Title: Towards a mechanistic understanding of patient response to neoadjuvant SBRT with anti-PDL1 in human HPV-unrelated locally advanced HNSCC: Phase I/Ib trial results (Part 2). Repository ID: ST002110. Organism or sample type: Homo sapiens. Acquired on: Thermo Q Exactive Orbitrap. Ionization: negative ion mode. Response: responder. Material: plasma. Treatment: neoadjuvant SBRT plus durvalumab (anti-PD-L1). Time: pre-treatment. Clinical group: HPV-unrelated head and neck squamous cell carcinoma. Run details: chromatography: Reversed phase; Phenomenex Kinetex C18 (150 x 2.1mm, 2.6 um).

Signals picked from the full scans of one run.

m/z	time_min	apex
207.946	0.88	7.1e3
91.029	0.89	1.6e5
116.958	0.89	5.8e4
160.892	0.89	3.9e4
156.894	0.89	3.8e4
344.999	0.89	1.7e4
175.071	0.89	1.5e4
178.902	0.89	1.2e4
385.956	0.89	1.0e4
143.914	0.89	9.3e3
197.053	0.89	7.1e3
166.956	0.90	4.1e4
134.972	0.90	2.9e4
188.905	0.90	2.0e4
82.016	0.90	1.1e4
74.992	0.90	1.0e4
194.946	0.90	9.3e3
131.035	0.91	1.2e4
72.968	0.91	1.1e4
198.961	0.91	8.2e3
144.019	0.91	6.4e3
165.055	0.91	5.9e3
118.941	0.92	8.6e3
198.917	0.92	5.2e3
344.005	0.93	2.1e4
79.016	0.93	5.7e3
118.003	0.94	2.0e4
194.905	0.94	1.7e4
132.981	0.94	1.3e4
90.970	0.95	1.8e4
176.935	0.96	7.9e3
196.868	0.97	5.4e3
135.893	0.98	7.5e4
132.899	0.98	3.1e4
156.920	0.98	1.4e4
95.979	0.98	1.2e4
98.954	0.98	1.1e4
96.976	0.98	7.7e3
129.018	0.98	6.7e3
226.830	0.99	2.7e4
192.022	0.99	1.2e4
253.809	1.01	9.7e4
295.807	1.01	3.7e4
351.997	1.01	1.2e4
289.995	1.01	7.1e3
210.926	1.01	6.3e3
266.834	1.01	5.1e3
76.969	1.02	1.5e4
132.945	1.02	9.0e3
119.033	1.02	8.8e3
118.931	1.02	8.1e3
130.013	1.02	6.3e3
261.942	1.02	5.6e3
130.956	1.03	5.3e3
137.891	1.04	2.6e4
117.003	1.04	1.5e4
189.002	1.04	6.9e3
145.999	1.04	6.3e3
173.056	1.04	6.2e3
187.097	1.04	5.7e3
306.961	1.04	5.2e3
144.998	1.05	3.1e4
151.050	1.05	2.1e4
84.019	1.05	1.6e4
102.987	1.05	1.4e4
189.007	1.05	1.4e4
161.011	1.05	1.2e4
152.938	1.05	8.8e3
97.028	1.05	6.2e3
180.965	1.05	5.8e3
131.983	1.06	5.8e3
222.976	1.07	7.9e3
124.014	1.08	4.9e4
97.003	1.08	4.6e4
120.019	1.08	3.8e4
147.030	1.08	1.7e4
132.019	1.08	1.3e4
159.030	1.08	1.2e4
117.020	1.08	7.3e3
158.035	1.08	5.9e3
106.003	1.08	5.5e3
108.019	1.09	9.0e4
93.008	1.09	6.1e4
152.045	1.09	3.7e4
126.030	1.09	2.5e4
150.030	1.09	2.1e4
109.003	1.09	2.0e4
136.014	1.09	1.7e4
131.035	1.09	1.7e4
112.003	1.09	1.6e4
83.000	1.09	1.3e4
123.030	1.09	8.8e3
172.993	1.09	1.3e5
107.024	1.09	1.2e5
136.050	1.09	1.2e5
111.019	1.09	8.3e4
96.008	1.09	5.9e4
201.025	1.09	5.3e4
187.009	1.09	5.2e4
137.034	1.09	4.6e4
